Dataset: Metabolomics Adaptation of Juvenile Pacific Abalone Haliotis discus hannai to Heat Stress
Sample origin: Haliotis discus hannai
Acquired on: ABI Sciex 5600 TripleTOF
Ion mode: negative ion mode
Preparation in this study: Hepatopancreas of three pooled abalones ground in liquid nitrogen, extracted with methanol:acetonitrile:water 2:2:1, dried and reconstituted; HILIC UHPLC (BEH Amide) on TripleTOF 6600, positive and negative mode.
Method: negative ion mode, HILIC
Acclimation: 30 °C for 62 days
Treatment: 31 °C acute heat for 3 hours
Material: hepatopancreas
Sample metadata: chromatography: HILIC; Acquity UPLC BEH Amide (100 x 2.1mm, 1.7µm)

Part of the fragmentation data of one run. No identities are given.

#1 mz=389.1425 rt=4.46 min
# tall [33-100%]
168.034
# short [0-8%]
59.014, 61.988, 79.956

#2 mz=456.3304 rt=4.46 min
# tall [33-100%]
161.012, 168.032, 187.109, 189.000, 190.048, 205.069, 235.085, 243.162, 251.032, 353.209, 393.117, 438.220
# medium [8-33%]
61.992, 75.011, 83.013, 95.976, 98.027, 104.052, 109.001, 120.010, 124.010, 124.991

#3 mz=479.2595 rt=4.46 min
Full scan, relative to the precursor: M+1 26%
# tall [33-100%]
258.145
# medium [8-33%]
240.132
# short [0-8%]
88.042, 127.050, 145.066, 146.043, 187.111, 196.147, 214.157, 299.104, 336.942, 456.286

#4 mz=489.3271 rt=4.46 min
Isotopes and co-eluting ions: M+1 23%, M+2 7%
# tall [33-100%]
61.989, 124.015, 154.061, 238.078, 252.011, 258.145, 268.106, 369.039, 385.042, 411.035, 445.238
# medium [8-33%]
59.011, 96.961, 115.043, 134.047, 137.041, 140.012, 155.027, 169.121, 187.109, 188.046, 202.110

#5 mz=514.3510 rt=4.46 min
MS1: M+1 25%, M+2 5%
# tall [33-100%]
61.988
# short [0-8%]
293.172, 452.317

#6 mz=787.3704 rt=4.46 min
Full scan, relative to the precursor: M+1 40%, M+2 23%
# tall [33-100%]
61.989
# medium [8-33%]
119.017, 171.079, 227.087, 236.105, 293.167, 388.112, 415.085, 452.311, 453.328, 454.319, 469.087, 470.217, 512.014, 513.070, 513.204, 515.294, 544.201, 569.281, 584.225, 590.536, 623.347

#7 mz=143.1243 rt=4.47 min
# tall [33-100%]
59.012
# medium [8-33%]
41.015, 41.999, 44.015, 44.998, 45.992, 61.019, 79.955, 80.916, 81.955, 83.036, 97.065

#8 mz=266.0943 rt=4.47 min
# tall [33-100%]
79.957, 101.071, 124.007
# medium [8-33%]
44.998, 58.028, 59.014, 61.991, 85.043, 86.000, 100.041, 106.984, 109.039, 129.017, 130.090, 136.007, 139.022, 141.038, 143.083, 152.001, 153.033, 177.064, 206.151

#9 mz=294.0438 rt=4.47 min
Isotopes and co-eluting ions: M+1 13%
# tall [33-100%]
59.015, 72.986, 92.050, 101.072, 122.027, 122.974, 124.005, 154.042, 180.997, 187.071, 222.152, 231.098, 237.106
# medium [8-33%]
61.989, 63.963, 65.038, 66.036, 69.034, 74.001, 75.007, 79.956, 86.009

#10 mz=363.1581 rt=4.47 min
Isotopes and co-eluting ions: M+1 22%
# tall [33-100%]
98.024, 142.051
# medium [8-33%]
61.988, 72.997, 77.003, 80.964, 82.029, 83.012, 87.011, 89.022, 122.964, 123.988, 126.021, 127.041, 138.033, 141.061, 144.019, 146.085, 166.023, 187.101, 226.042, 275.049

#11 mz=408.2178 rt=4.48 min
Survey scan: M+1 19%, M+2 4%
# tall [33-100%]
187.105
# medium [8-33%]
130.084
# short [0-8%]
143.118, 307.089

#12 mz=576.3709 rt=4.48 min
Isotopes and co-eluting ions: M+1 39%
# tall [33-100%]
124.005, 187.107
# medium [8-33%]
122.974
# short [0-8%]
79.955, 112.038, 119.036, 126.016, 130.086, 143.116, 172.121, 186.978, 188.108, 190.170, 192.866, 245.085, 246.092, 269.089, 273.043, 280.026, 290.162, 302.030, 439.209
